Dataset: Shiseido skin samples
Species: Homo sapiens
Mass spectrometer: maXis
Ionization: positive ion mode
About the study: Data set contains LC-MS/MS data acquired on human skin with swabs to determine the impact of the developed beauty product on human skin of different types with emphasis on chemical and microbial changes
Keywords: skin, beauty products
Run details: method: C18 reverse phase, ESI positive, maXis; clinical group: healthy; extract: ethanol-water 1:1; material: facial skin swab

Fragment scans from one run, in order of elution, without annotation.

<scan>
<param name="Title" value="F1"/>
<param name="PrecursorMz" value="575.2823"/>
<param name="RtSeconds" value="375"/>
<masses>235.171 239.084 278.034 307.020 323.174 407.860 455.328 456.343 573.181 575.281</masses>
<heights>31 33 32 33 31 32 70 52 40 999</heights>
</scan>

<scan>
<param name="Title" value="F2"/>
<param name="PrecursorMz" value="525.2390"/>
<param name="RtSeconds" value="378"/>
<masses>143.102 227.196 243.158 265.293 305.194 313.200 338.689 445.290 523.346 525.239</masses>
<heights>91 74 99 82 123 82 81 200 78 999</heights>
</scan>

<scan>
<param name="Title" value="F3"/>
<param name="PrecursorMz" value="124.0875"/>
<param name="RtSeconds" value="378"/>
<masses>105.934 107.057 124.085</masses>
<heights>263 209 999</heights>
</scan>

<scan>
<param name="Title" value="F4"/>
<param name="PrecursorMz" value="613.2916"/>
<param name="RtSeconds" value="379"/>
<masses>189.042 233.073 251.086 261.178 277.099 375.244 489.316 533.332 534.341 613.297</masses>
<heights>53 84 79 46 57 42 67 146 102 999</heights>
</scan>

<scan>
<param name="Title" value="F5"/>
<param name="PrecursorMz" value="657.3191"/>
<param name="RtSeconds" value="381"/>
<masses>189.039 233.068 251.083 277.096 321.130 331.218 561.396 562.403 577.361 657.316</masses>
<heights>62 104 124 101 59 55 725 246 93 999</heights>
</scan>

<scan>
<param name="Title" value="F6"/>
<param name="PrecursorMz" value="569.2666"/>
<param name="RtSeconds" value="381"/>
<masses>207.057 223.140 233.071 259.948 281.067 288.913 377.850 485.208 567.224 569.273</masses>
<heights>268 243 200 276 228 225 230 207 334 999</heights>
</scan>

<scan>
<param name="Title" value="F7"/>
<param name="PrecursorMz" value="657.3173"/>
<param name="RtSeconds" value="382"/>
<masses>233.070 251.077 277.094 331.219 561.398 562.400 563.406 577.366 578.401 657.320</masses>
<heights>131 82 106 51 981 298 75 154 47 999</heights>
</scan>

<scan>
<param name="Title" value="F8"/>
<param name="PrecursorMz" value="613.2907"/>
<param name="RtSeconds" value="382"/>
<masses>125.056 321.208 357.242 369.236 375.240 401.251 434.231 533.342 611.391 613.292</masses>
<heights>79 74 89 97 106 92 73 167 88 999</heights>
</scan>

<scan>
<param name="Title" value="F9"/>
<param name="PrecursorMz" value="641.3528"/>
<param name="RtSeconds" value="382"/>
<masses>344.841 402.203 420.833 467.654 561.396 562.396 563.399 572.262 641.344</masses>
<heights>30 34 36 35 999 155 108 31 35</heights>
</scan>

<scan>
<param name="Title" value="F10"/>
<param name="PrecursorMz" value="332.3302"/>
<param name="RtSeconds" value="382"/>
<masses>91.052 129.055 149.056 210.838 240.271 245.066 313.288 314.858 322.190 327.183</masses>
<heights>905 226 81 125 999 378 240 142 307 226</heights>
</scan>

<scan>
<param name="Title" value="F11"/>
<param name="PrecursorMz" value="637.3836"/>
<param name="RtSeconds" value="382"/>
<masses>133.087 269.921 389.388 419.668 423.281 539.418 540.418 556.443 557.454 561.401</masses>
<heights>233 246 251 211 216 999 453 596 442 405</heights>
</scan>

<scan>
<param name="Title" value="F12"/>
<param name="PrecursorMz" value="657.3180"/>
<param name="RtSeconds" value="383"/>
<masses>189.040 233.068 259.092 269.186 309.981 533.367 561.398 562.406 577.363 657.322</masses>
<heights>190 388 107 107 96 102 999 154 287 834</heights>
</scan>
